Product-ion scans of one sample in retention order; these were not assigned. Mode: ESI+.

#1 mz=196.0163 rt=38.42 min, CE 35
#m/e	int
89.0125	4
124.0172	4
133.1530	3
137.9885	100
139.0459	12
151.1446	6
154.9091	74
163.0502	3
167.2012	4
178.0835	6
184.2326	4

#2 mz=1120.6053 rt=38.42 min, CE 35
#m/e	int
890.6321	48
953.1700	100
992.8911	90

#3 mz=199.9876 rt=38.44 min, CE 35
#m/e	int
158.8724	100

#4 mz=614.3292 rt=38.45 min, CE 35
#m/e	int
263.1873	5
319.1615	5
344.2529	7
492.2798	15
522.3757	9
527.1424	4
536.8412	12
550.4979	7
552.2126	6
561.1547	16
568.6918	15
569.8010	4
571.1165	5
576.1229	10
578.2430	7
579.6291	5
586.9929	17
587.5987	27
588.7459	7
590.0933	12
596.0820	100
597.1096	62
598.5605	14
604.9645	13

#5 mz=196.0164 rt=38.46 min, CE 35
#m/e	int
109.8622	5
138.0033	100
139.1322	16
151.1137	3
154.8750	75
172.9553	4
177.1423	3
178.1540	4

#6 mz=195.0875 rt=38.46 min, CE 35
#m/e	int
88.9178	4
109.9760	5
133.0040	5
138.1048	100
151.1036	7
162.9964	3
177.2193	6

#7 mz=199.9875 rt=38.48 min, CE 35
#m/e	int
158.8793	100

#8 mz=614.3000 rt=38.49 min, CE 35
#m/e	int
237.1698	8
267.1588	27
287.1998	24
313.2668	10
323.2109	19
357.9428	29
359.0573	8
423.3199	21
425.4391	22
450.1179	21
480.4521	43
489.1612	15
493.5685	19
498.0685	28
524.0117	21
535.0338	47
550.7836	10
553.9704	18
568.1333	28
571.2714	33
573.2889	13
578.2931	34
585.7657	15
587.4645	9
590.8231	8
595.9843	100
597.3138	60
605.6954	20

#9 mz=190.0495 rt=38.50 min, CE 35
#m/e	int
148.8445	100
162.1440	4
168.9612	4
171.9624	18
173.1084	4

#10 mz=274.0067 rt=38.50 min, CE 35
#m/e	int
100.0861	7
133.1242	6
139.0342	14
146.1433	11
147.1567	11
148.9337	11
161.1057	6
162.8967	9
172.0501	10
198.0119	11
202.0773	7
203.2503	10
205.2104	7
211.2536	31
212.1783	7
213.2719	17
215.1878	13
217.2358	17
228.2754	8
230.1515	17
232.9242	78
244.9680	6
245.9806	6
251.0720	35
255.1056	100
256.1327	84
257.9385	10
258.9065	11

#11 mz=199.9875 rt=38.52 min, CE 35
#m/e	int
158.9196	100

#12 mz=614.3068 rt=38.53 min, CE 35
#m/e	int
265.0920	16
290.9470	12
358.2786	5
463.7067	11
485.0221	23
487.0804	23
508.0725	17
514.7374	11
547.1277	4
548.9932	38
551.5546	34
556.0014	7
558.8080	21
567.6046	12
570.1694	52
572.8514	44
578.9003	13
591.3929	56
595.9535	100
596.8259	7
597.5512	11
610.0370	32

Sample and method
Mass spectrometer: LTQ-FT (Thermo Fisher Scientific)
This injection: blank injection
Study: LC-MS analysis of parsley
Repository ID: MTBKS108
